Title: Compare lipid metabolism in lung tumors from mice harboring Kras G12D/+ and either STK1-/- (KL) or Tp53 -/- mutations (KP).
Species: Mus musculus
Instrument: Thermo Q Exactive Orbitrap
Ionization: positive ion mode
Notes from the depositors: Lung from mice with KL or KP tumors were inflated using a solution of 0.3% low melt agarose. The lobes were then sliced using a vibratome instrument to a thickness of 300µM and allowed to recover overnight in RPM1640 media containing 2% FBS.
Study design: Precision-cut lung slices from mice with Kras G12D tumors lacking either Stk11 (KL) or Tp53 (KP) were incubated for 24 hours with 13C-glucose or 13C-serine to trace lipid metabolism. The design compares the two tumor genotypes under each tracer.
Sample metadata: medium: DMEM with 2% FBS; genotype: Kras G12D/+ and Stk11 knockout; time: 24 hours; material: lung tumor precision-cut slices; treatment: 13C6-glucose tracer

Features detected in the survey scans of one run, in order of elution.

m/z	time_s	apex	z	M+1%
1593.164	744	9.3e5	-	-
1631.161	744	9.1e5	-	-
1607.212	744	9.1e5	-	-
971.788	744	7.9e5	-	-
994.785	744	7.1e5	-	-
762.543	744	6.7e6	1	57
651.534	744	2.6e6	1	56
778.564	744	2.2e6	-	-
1580.198	744	2.1e6	1	84
826.653	744	2.0e6	-	-
697.591	744	1.6e6	-	-
1562.148	744	1.5e6	1	128
807.604	744	1.5e6	1	77
1558.118	744	1.3e6	-	-
1604.197	745	2.1e6	1	87
910.631	745	1.6e6	1	48
1505.127	745	9.1e5	-	-
827.657	745	2.7e6	1	52
825.650	745	2.0e6	-	-
822.641	745	1.8e6	-	-
1312.854	745	6.9e5	-	-
750.590	746	5.3e6	-	-
1560.095	746	5.2e6	1	99
832.582	746	4.9e6	1	51
1559.166	746	2.6e6	-	-
824.646	746	2.4e6	-	-
823.644	746	1.8e6	-	-
1561.187	746	1.3e6	-	-
1492.073	746	9.6e5	1	137
1537.191	746	7.9e5	-	-
751.594	746	6.1e6	1	59
1552.165	746	2.5e6	-	-
1535.181	746	2.0e6	-	-
1519.091	746	2.0e6	1	80
783.606	747	2.0e6	-	-
798.640	747	1.8e6	-	-
805.664	747	1.8e6	-	-
861.618	747	1.7e6	-	-
797.637	747	1.5e6	-	-
804.660	747	1.5e6	-	-
829.663	747	1.3e6	-	-
796.633	747	1.2e6	-	-
889.641	747	8.5e5	-	-
1502.113	747	2.3e6	1	77
1560.179	747	1.2e6	-	-
1538.196	747	9.3e5	1	133
732.620	748	6.6e6	-	-
627.534	748	6.0e6	1	47
724.593	748	5.7e6	1	46
790.535	748	4.7e6	1	36
1478.152	748	3.3e6	1	89
780.591	748	3.1e6	1	73
802.654	748	2.5e6	-	-
799.644	748	2.1e6	-	-
800.647	748	1.8e6	-	-
785.611	748	1.3e6	-	-
1467.152	748	1.2e6	-	-
1516.206	748	7.7e5	1	88
1595.245	748	7.2e5	-	-
1515.107	748	2.5e6	1	51
1338.869	748	2.1e6	1	53
606.509	748	1.6e6	-	-
1494.087	748	1.5e6	1	92
806.667	748	7.2e5	-	-
819.571	748	7.2e5	-	-
807.671	748	6.5e5	-	-
1452.135	749	4.6e6	-	-
860.615	749	2.9e6	-	-
801.650	749	2.5e6	-	-
603.534	749	2.4e6	1	41
609.519	749	1.4e6	-	-
607.512	749	1.1e6	-	-
1579.211	749	9.8e5	-	-
795.629	749	8.2e5	-	-
794.625	749	6.5e5	-	-
1512.097	749	5.5e6	1	103
803.657	749	2.3e6	-	-
1445.181	749	7.0e5	-	-
1337.867	750	2.8e6	-	-
886.631	750	2.0e6	1	56
784.607	750	1.6e6	-	-
818.568	750	1.4e6	-	-
1444.073	750	1.1e6	1	108
773.613	750	7.8e5	-	-
739.546	750	4.4e6	-	-
582.509	750	4.0e6	1	43
740.557	750	3.7e6	1	49
1462.121	750	2.5e6	1	83
844.584	750	2.0e6	1	59
1518.217	750	8.4e5	-	-
994.785	750	7.3e5	-	-
1488.132	751	4.8e6	1	63
1453.139	751	3.6e6	1	116
547.472	751	3.4e6	-	-
585.519	751	3.0e6	1	38
659.534	751	2.5e6	-	-
1534.193	751	2.4e6	1	40
550.482	751	2.2e6	1	57
1444.181	751	1.1e6	-	-
756.592	751	8.8e5	-	-
1451.202	751	8.3e5	1	105
821.741	751	8.2e5	-	-
1449.193	751	7.9e5	-	-
1458.165	751	6.6e5	-	-
850.785	751	6.1e5	-	-
656.524	751	2.9e6	1	58
1480.163	751	2.6e6	-	-
728.559	751	2.5e6	1	46
548.475	751	2.1e6	-	-
714.544	751	1.1e6	-	-
1446.182	751	9.1e5	1	92
1444.110	751	6.5e5	-	-
742.572	752	5.7e6	-	-
782.604	752	3.3e6	-	-
537.535	752	3.2e6	1	50
1554.186	752	2.2e6	-	-
739.653	752	1.2e6	-	-
1561.208	752	8.8e5	-	-
742.618	752	8.5e5	-	-
831.635	752	6.9e5	-	-
728.617	753	5.7e6	1	53
726.611	753	3.7e6	1	66
736.643	753	3.6e6	1	72
842.635	753	1.6e6	1	48
552.635	753	1.2e6	-	-
660.538	753	1.2e6	-	-
747.680	753	1.0e6	-	-
861.668	753	1.0e6	-	-
749.686	753	9.6e5	-	-
743.666	753	7.9e5	-	-
1564.120	753	7.5e5	-	-
730.624	753	6.4e6	1	67
782.641	753	1.2e6	-	-
1497.197	753	1.2e6	1	63
1450.196	753	9.4e5	-	-
1556.198	754	4.3e6	1	76
862.785	754	4.0e6	-	-
678.544	754	3.4e6	-	-
812.543	754	2.0e6	-	-
816.550	754	1.3e6	1	74
758.604	754	1.2e6	1	58
1494.183	754	9.3e5	-	-
767.539	754	8.8e5	-	-
698.595	754	7.2e5	-	-
829.678	754	4.5e6	1	57
743.576	754	2.4e6	-	-
1499.214	754	2.2e6	1	87
1555.189	754	2.1e6	-	-
778.626	754	1.7e6	-	-
771.636	754	1.4e6	-	-
653.550	754	9.5e5	-	-
925.806	754	8.6e5	-	-
1560.209	754	7.2e5	-	-
730.540	755	6.7e6	1	53
684.202	755	5.2e6	1	56
764.559	755	3.4e6	1	56
1464.173	755	2.5e6	1	97
970.718	755	2.4e6	1	74
1512.136	755	2.1e6	-	-
974.819	755	1.7e6	-	-
858.598	755	1.4e6	-	-
742.537	755	8.2e5	-	-
1565.221	755	8.2e5	-	-
1470.088	755	1.9e6	1	99
1422.125	755	1.5e6	1	98
679.547	755	1.3e6	-	-
1580.201	755	8.4e5	1	96
823.631	755	7.3e5	-	-
1481.168	756	2.3e6	1	67
1496.100	756	1.5e6	1	97
803.577	756	1.2e6	-	-
615.498	756	1.2e6	-	-
716.592	756	8.7e5	-	-
1539.198	756	6.2e5	-	-
902.807	756	5.3e6	-	-
778.575	756	2.9e6	-	-
635.534	756	2.8e6	1	44
863.789	756	2.6e6	1	40
840.574	756	1.6e6	1	54
1514.193	756	1.0e6	-	-
1462.159	756	9.3e5	1	131
1437.107	756	8.7e5	-	-
828.641	756	8.4e5	-	-
661.613	756	6.7e5	-	-
1426.065	756	6.6e5	-	-
632.524	757	5.2e6	1	40
1404.079	757	3.5e6	1	85
1472.142	757	1.3e6	1	74
1420.110	757	8.4e5	1	97
597.488	757	8.1e5	-	-
1447.132	757	7.9e5	-	-
1471.133	757	6.6e5	-	-
797.652	757	6.6e6	1	62
802.574	757	2.0e6	-	-
618.508	757	6.7e5	-	-
1454.095	758	5.3e6	1	87
575.540	758	3.1e6	1	34
561.524	758	2.4e6	1	47
1520.105	758	1.6e6	-	-
1513.140	758	1.3e6	-	-
